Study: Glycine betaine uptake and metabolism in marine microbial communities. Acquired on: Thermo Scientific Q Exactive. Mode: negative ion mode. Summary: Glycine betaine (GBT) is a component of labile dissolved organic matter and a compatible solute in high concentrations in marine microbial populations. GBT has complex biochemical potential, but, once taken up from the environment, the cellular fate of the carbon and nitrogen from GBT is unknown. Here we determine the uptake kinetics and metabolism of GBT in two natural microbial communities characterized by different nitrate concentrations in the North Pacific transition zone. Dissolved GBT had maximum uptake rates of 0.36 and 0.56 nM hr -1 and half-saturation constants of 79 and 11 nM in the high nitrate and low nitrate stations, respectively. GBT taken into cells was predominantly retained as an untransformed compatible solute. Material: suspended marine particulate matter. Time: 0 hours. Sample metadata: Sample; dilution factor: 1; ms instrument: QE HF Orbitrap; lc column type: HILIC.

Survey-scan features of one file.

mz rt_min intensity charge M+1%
227.2015 2.62 1.5e5 - -
113.0346 2.62 9.9e4 - -
213.0737 2.64 2.1e5 - -
87.0076 2.64 1.2e5 - -
60.9786 2.65 2.6e5 - -
135.0442 2.67 4.1e5 - -
60.9571 2.67 2.9e5 - -
60.9733 2.67 1.6e5 - -
115.0390 2.67 1.3e5 - -
93.0002 2.69 7.2e5 - -
61.0273 2.69 3.8e5 - -
157.0863 2.69 3.2e5 - -
173.0821 2.69 2.8e5 - -
189.1127 2.69 1.5e5 - -
96.9687 2.69 9.7e4 - -
167.0867 2.70 6.8e5 - -
143.0705 2.70 3.6e5 - -
96.9589 2.72 5.7e5 - -
159.1019 2.72 3.9e5 - -
486.9226 2.72 2.5e5 - -
312.1707 2.72 2.4e5 - -
243.1601 2.72 1.9e5 - -
202.0731 2.72 1.8e5 - -
484.9243 2.72 1.4e5 - -
121.0753 2.73 2.1e5 - -
162.9593 2.76 2.3e5 - -
123.9010 2.76 2.0e5 - -
143.9147 2.76 1.4e5 - -
102.0549 2.76 1.1e5 - -
90.9702 2.78 1.6e5 - -
121.0509 2.79 6.7e5 - -
105.0447 2.79 6.4e5 - -
171.0669 2.79 5.9e5 - -
120.0557 2.79 5.9e5 - -
131.0354 2.79 4.5e5 - -
107.0434 2.79 3.8e5 - -
85.0283 2.79 2.6e5 - -
162.0778 2.79 1.6e5 - -
76.9688 2.79 1.5e5 - -
213.0886 2.79 1.2e5 - -
61.0167 2.82 6.1e5 - -
60.9667 2.82 5.2e5 - -
97.0396 2.82 1.5e5 - -
61.0173 2.84 4.3e5 - -
61.0089 2.84 1.8e5 - -
198.0781 2.84 1.7e5 - -
118.9258 2.84 9.4e4 - -
246.9299 2.86 1.2e5 - -
180.9574 2.87 1.6e5 - -
112.9981 2.89 1.7e5 - -
141.0005 2.89 1.2e5 - -
137.0346 2.89 7.6e4 - -
339.9044 2.93 7.2e5 - -
122.9665 2.93 1.9e5 - -
60.8695 2.95 6.8e5 - -
116.9334 2.95 5.8e5 - -
227.9808 2.95 2.3e5 - -
105.9348 2.95 1.3e5 - -
88.0028 2.95 1.2e5 - -
140.0095 2.96 1.1e5 - -
74.9926 2.98 1.8e5 - -
227.9753 2.98 1.4e5 - -
125.8987 2.98 8.3e4 - -
146.9651 3.00 1.4e5 - -
115.0390 3.01 1.2e5 - -
186.1130 3.04 1.3e5 - -
121.0285 3.06 4.8e5 - -
61.0270 3.06 3.5e5 - -
166.9567 3.06 1.2e5 - -
87.0076 3.07 1.2e5 - -
60.9566 3.11 3.7e5 - -
146.0238 3.11 1.4e5 - -
140.9646 3.11 1.1e5 - -
112.9845 3.14 1.8e5 - -
114.0186 3.15 2.0e5 - -
213.0736 3.15 2.0e5 - -
61.9992 3.17 1.4e5 - -
141.0006 3.17 1.2e5 - -
133.9907 3.18 1.8e5 - -
134.8938 3.18 1.4e5 - -
96.0080 3.21 1.2e5 - -
239.1402 3.23 1.4e5 - -
63.9995 3.25 1.5e5 - -
137.9396 3.25 1.4e5 - -
185.0820 3.25 1.2e5 - -
132.0557 3.26 7.4e5 - -
92.0242 3.26 6.5e5 - -
65.0134 3.26 5.9e5 - -
148.0507 3.26 4.8e5 - -
163.0618 3.26 4.1e5 - -
123.0554 3.26 3.6e5 - -
171.0669 3.26 2.9e5 - -
122.0349 3.26 2.9e5 - -
157.0512 3.26 2.8e5 - -
175.0619 3.26 2.6e5 - -
138.0663 3.26 2.5e5 - -
177.0775 3.26 2.2e5 - -
162.0666 3.26 2.1e5 - -
110.0349 3.26 2.0e5 - -
173.0825 3.26 1.9e5 - -
108.0192 3.26 1.5e5 - -
111.0189 3.26 1.2e5 - -
82.0287 3.28 4.9e5 - -
65.9972 3.29 2.2e5 - -
115.0390 3.29 1.2e5 - -
141.0005 3.29 1.0e5 - -
60.8695 3.31 6.4e5 - -
134.8937 3.34 1.0e5 - -
199.1699 3.36 2.3e5 - -
336.3275 3.36 1.0e5 - -
60.9668 3.37 5.5e5 - -
60.9797 3.37 3.8e5 - -
60.9787 3.37 2.7e5 - -
157.0116 3.37 1.2e5 - -
80.9156 3.37 1.1e5 - -
76.9688 3.40 1.5e5 - -
60.9742 3.40 1.5e5 - -
162.0666 3.40 1.4e5 - -
154.0865 3.42 1.3e5 - -
112.9981 3.42 1.3e5 - -
124.0506 3.43 1.9e5 - -
172.0621 3.43 9.5e4 - -
87.0076 3.43 9.3e4 - -
186.1132 3.45 9.6e4 - -
102.0549 3.46 1.2e5 - -
227.9735 3.48 2.2e5 - -
149.0459 3.48 1.6e5 - -
146.9650 3.50 1.4e5 - -
74.9926 3.51 1.9e5 - -
294.9039 3.51 1.7e5 - -
311.1691 3.51 1.6e5 - -
99.9247 3.51 1.4e5 - -
115.0389 3.51 9.8e4 - -
60.9577 3.54 2.0e5 - -
72.0079 3.56 1.5e5 - -
133.0510 3.57 5.2e5 - -
118.0400 3.57 5.1e5 - -
76.9688 3.57 1.6e5 - -
61.0054 3.59 3.0e5 - -
90.9702 3.59 1.1e5 - -
96.0080 3.61 1.1e5 - -
157.0512 3.64 7.3e5 - -
81.0446 3.64 6.5e5 - -
122.0349 3.64 6.4e5 - -
110.0348 3.64 6.2e5 - -
177.0776 3.64 5.8e5 - -
95.0239 3.64 4.7e5 - -
173.0825 3.64 4.4e5 - -
99.0189 3.64 3.8e5 - -
96.0556 3.64 3.7e5 - -
144.0558 3.64 3.6e5 - -
125.0346 3.64 3.2e5 - -
121.0397 3.64 3.0e5 - -
116.0243 3.64 2.9e5 - -
111.0189 3.64 2.7e5 - -
114.0186 3.64 2.6e5 - -
154.0865 3.65 1.5e5 - -
110.9747 3.67 4.9e5 - -
560.8761 3.67 1.2e5 - -
137.0347 3.68 3.2e5 - -
84.0079 3.70 3.1e5 - -
129.0911 3.70 1.6e5 - -
180.9575 3.70 1.2e5 - -
82.9529 3.71 4.7e5 - -
84.9500 3.75 1.8e5 - -
61.0267 3.76 3.3e5 - -
141.0005 3.76 9.9e4 - -
60.8696 3.78 7.4e5 - -
114.9351 3.78 7.1e5 - -
186.1131 3.78 1.8e5 - -
193.0502 3.81 2.1e5 - -
188.9389 3.84 2.8e5 - -
227.9674 3.84 2.2e5 - -
129.0548 3.84 9.5e4 - -
61.0168 3.86 5.1e5 - -
186.0064 3.86 4.1e5 - -
164.0345 3.86 2.0e5 - -
114.9351 3.89 6.5e5 - -
137.0347 3.90 3.6e5 - -
120.0556 3.92 7.2e5 - -
145.0511 3.92 7.0e5 - -
131.0353 3.92 6.6e5 - -
121.0509 3.92 6.5e5 - -
130.0401 3.92 6.1e5 - -
171.0667 3.92 5.4e5 - -
107.0433 3.92 4.8e5 - -
177.0775 3.92 2.1e5 - -
87.0076 3.92 1.2e5 - -
72.0079 3.93 1.6e5 - -
74.9927 3.93 1.4e5 - -
99.9247 3.93 1.2e5 - -
61.0270 3.96 3.3e5 - -
325.1846 3.96 1.3e5 - -
96.0080 3.96 1.3e5 - -
93.0446 3.98 2.4e5 - -
239.1399 4.00 1.6e5 - -
108.0192 4.00 1.4e5 - -
117.0183 4.01 1.3e5 - -
80.9156 4.01 1.0e5 - -
121.0509 4.03 6.9e5 - -
105.0447 4.03 6.8e5 - -
157.0512 4.03 6.3e5 - -
118.0400 4.03 6.3e5 - -
148.0507 4.03 6.1e5 - -
131.0353 4.03 5.9e5 - -
133.0509 4.03 5.7e5 - -
163.0618 4.03 5.6e5 - -
186.0780 4.03 4.9e5 - -
159.0667 4.03 4.7e5 - -
150.0664 4.03 4.0e5 - -
147.0667 4.03 3.9e5 - -
175.0618 4.03 3.9e5 - -
90.0086 4.03 3.8e5 - -
122.0349 4.03 3.6e5 - -
61.0032 4.03 3.4e5 - -
172.0622 4.03 2.9e5 - -
189.0775 4.03 2.5e5 - -
146.0715 4.03 2.2e5 - -
161.0825 4.03 1.6e5 - -
92.0242 4.06 5.8e5 - -
99.0188 4.06 5.0e5 - -
68.0130 4.06 4.9e5 - -
82.0286 4.06 4.7e5 - -
111.0553 4.06 3.3e5 - -
110.0349 4.06 2.9e5 - -
138.0663 4.06 2.8e5 - -
95.0239 4.06 2.7e5 - -
124.0506 4.06 2.5e5 - -
74.0235 4.06 2.2e5 - -
96.0556 4.06 2.0e5 - -
97.0396 4.06 1.3e5 - -
92.0494 4.07 1.7e5 - -
112.9981 4.11 1.4e5 - -
61.0359 4.14 3.6e5 - -
102.0549 4.14 1.1e5 - -
560.8761 4.17 1.4e5 - -
96.0556 4.17 1.1e5 - -
227.9689 4.21 2.0e5 - -
227.2015 4.21 1.5e5 - -
129.0912 4.21 1.5e5 - -
60.9567 4.23 3.6e5 - -
80.9156 4.23 9.9e4 - -
114.9352 4.25 6.6e5 - -
186.1130 4.26 2.2e5 - -
112.9982 4.26 1.6e5 - -
281.2488 4.26 1.3e5 - -
61.0166 4.28 3.8e5 - -
228.9317 4.28 2.4e5 - -
60.9732 4.28 1.9e5 - -
60.9667 4.29 7.2e5 - -
137.9396 4.29 1.4e5 - -
103.0389 4.29 1.1e5 - -
61.0058 4.31 2.3e5 - -
123.9009 4.31 1.3e5 - -
92.0495 4.31 1.3e5 - -
61.0037 4.32 3.3e5 - -
65.9972 4.35 2.1e5 - -
124.0506 4.35 2.0e5 - -
154.0866 4.35 8.9e4 - -
61.9910 4.40 2.5e5 - -
115.0390 4.40 2.4e5 - -
161.9129 4.42 1.1e5 - -
213.0736 4.43 1.7e5 - -
61.0085 4.45 1.8e5 - -
336.3276 4.45 1.0e5 - -
61.0048 4.48 2.6e5 - -
61.0269 4.50 2.9e5 - -
227.9641 4.50 2.3e5 - -
63.9913 4.50 1.9e5 - -
112.9845 4.50 1.5e5 - -
60.9784 4.51 2.6e5 - -
60.8695 4.53 7.0e5 - -
112.9981 4.53 1.6e5 - -
134.0350 4.54 7.4e5 - -
163.0617 4.54 6.9e5 - -
189.0776 4.54 4.7e5 - -
90.0086 4.54 4.5e5 - -
175.0620 4.54 4.0e5 - -
198.0781 4.54 3.7e5 - -
95.0240 4.54 2.7e5 - -
202.0730 4.54 2.5e5 - -
61.9912 4.54 1.7e5 - -
61.0032 4.56 4.0e5 - -
325.1848 4.56 1.2e5 - -
123.9010 4.57 1.4e5 - -
61.0272 4.61 1.9e5 - -
311.1690 4.62 1.8e5 - -
154.0866 4.62 1.2e5 - -
60.9474 4.71 4.4e5 - -
61.0268 4.73 3.1e5 - -
114.9351 4.76 6.0e5 - -
214.0804 4.76 2.0e5 - -
68.0130 4.78 7.4e5 - -
133.0510 4.78 7.4e5 - -
131.0353 4.78 7.2e5 - -
111.0553 4.78 6.9e5 - -
136.0506 4.78 6.7e5 - -
123.0553 4.78 6.4e5 - -
186.0780 4.78 6.2e5 - -
148.0507 4.78 5.9e5 - -
134.0350 4.78 5.9e5 - -
147.0668 4.78 5.8e5 - -
110.0349 4.78 5.7e5 - -
159.0668 4.78 5.5e5 - -
81.0446 4.78 5.4e5 - -
150.0664 4.78 5.0e5 - -
122.0349 4.78 4.8e5 - -
99.0189 4.78 4.6e5 - -
163.0618 4.78 4.5e5 - -
124.0506 4.78 4.4e5 - -
95.0240 4.78 4.0e5 - -
162.0665 4.78 3.5e5 - -
96.0556 4.78 3.5e5 - -
149.0460 4.78 3.2e5 - -
138.0664 4.78 3.2e5 - -
114.0186 4.78 3.1e5 - -
134.0714 4.78 3.0e5 - -
108.0192 4.78 2.4e5 - -
162.0778 4.78 1.9e5 - -
100.0393 4.78 1.7e5 - -
184.0623 4.78 1.7e5 - -
111.0189 4.78 1.6e5 - -
146.0351 4.78 1.6e5 - -
137.0347 4.78 1.5e5 - -
165.0775 4.78 1.5e5 - -
201.0777 4.78 1.0e5 - -
227.2016 4.79 1.3e5 - -
141.0005 4.82 1.1e5 - -
94.0286 4.84 7.9e4 - -
61.0173 4.86 3.5e5 - -
163.0618 4.87 5.8e5 - -
110.0349 4.87 4.4e5 - -
61.0358 4.87 2.8e5 - -
121.0397 4.87 1.8e5 - -
123.9010 4.87 1.3e5 - -
121.0509 4.89 7.1e5 - -
171.0669 4.89 6.9e5 - -
118.0400 4.89 6.8e5 - -
130.0400 4.89 6.4e5 - -
157.0511 4.89 5.7e5 - -
144.0558 4.89 3.4e5 - -
177.0774 4.89 3.0e5 - -
146.0715 4.89 2.9e5 - -
162.0778 4.89 2.4e5 - -
560.8762 4.89 2.3e5 - -
161.0826 4.89 2.2e5 - -
202.0730 4.89 2.2e5 - -
172.0622 4.89 2.2e5 - -
90.0086 4.89 2.0e5 - -
160.0508 4.89 1.9e5 - -
216.0888 4.89 1.6e5 - -
190.0730 4.89 1.5e5 - -
239.1063 4.89 1.3e5 - -
61.0268 4.90 3.2e5 - -
102.0549 4.92 1.1e5 - -
173.0461 4.93 1.4e5 - -
95.9790 4.93 1.1e5 - -
162.9593 4.98 3.1e5 - -
228.9317 4.98 2.8e5 - -
180.0896 4.98 2.2e5 - -
74.9895 4.98 1.9e5 - -
71.0126 5.00 3.5e5 - -
129.0911 5.03 1.1e5 - -
61.0028 5.06 5.0e5 - -
60.9572 5.06 2.4e5 - -
178.0805 5.09 2.4e5 - -
124.0506 5.09 1.7e5 - -
227.9613 5.11 2.4e5 - -
74.9926 5.14 1.8e5 - -
311.1691 5.14 1.4e5 - -
180.0934 5.15 4.6e5 - -
138.0187 5.18 1.7e5 - -
114.9351 5.20 6.8e5 - -
137.9395 5.20 1.5e5 - -
129.0911 5.20 1.4e5 - -
61.0359 5.22 3.7e5 - -
239.1400 5.22 1.6e5 - -
92.0494 5.22 1.4e5 - -
131.0703 5.23 9.7e4 - -
166.9568 5.25 1.2e5 - -
95.9790 5.25 1.2e5 - -
68.0130 5.26 5.5e5 - -
111.0553 5.26 4.7e5 - -
95.0239 5.26 3.6e5 - -
138.0663 5.26 3.0e5 - -
120.0557 5.28 6.4e5 - -
121.0508 5.28 6.1e5 - -
136.0506 5.28 5.6e5 - -
186.0780 5.28 5.3e5 - -
82.0287 5.28 5.2e5 - -
131.0353 5.28 5.2e5 - -
148.0507 5.28 5.1e5 - -
133.0510 5.28 5.1e5 - -
105.0447 5.28 4.9e5 - -
81.0446 5.28 4.9e5 - -
110.0348 5.28 4.6e5 - -
163.0618 5.28 4.5e5 - -
122.0349 5.28 4.4e5 - -
134.0350 5.28 4.2e5 - -
171.0668 5.28 4.2e5 - -
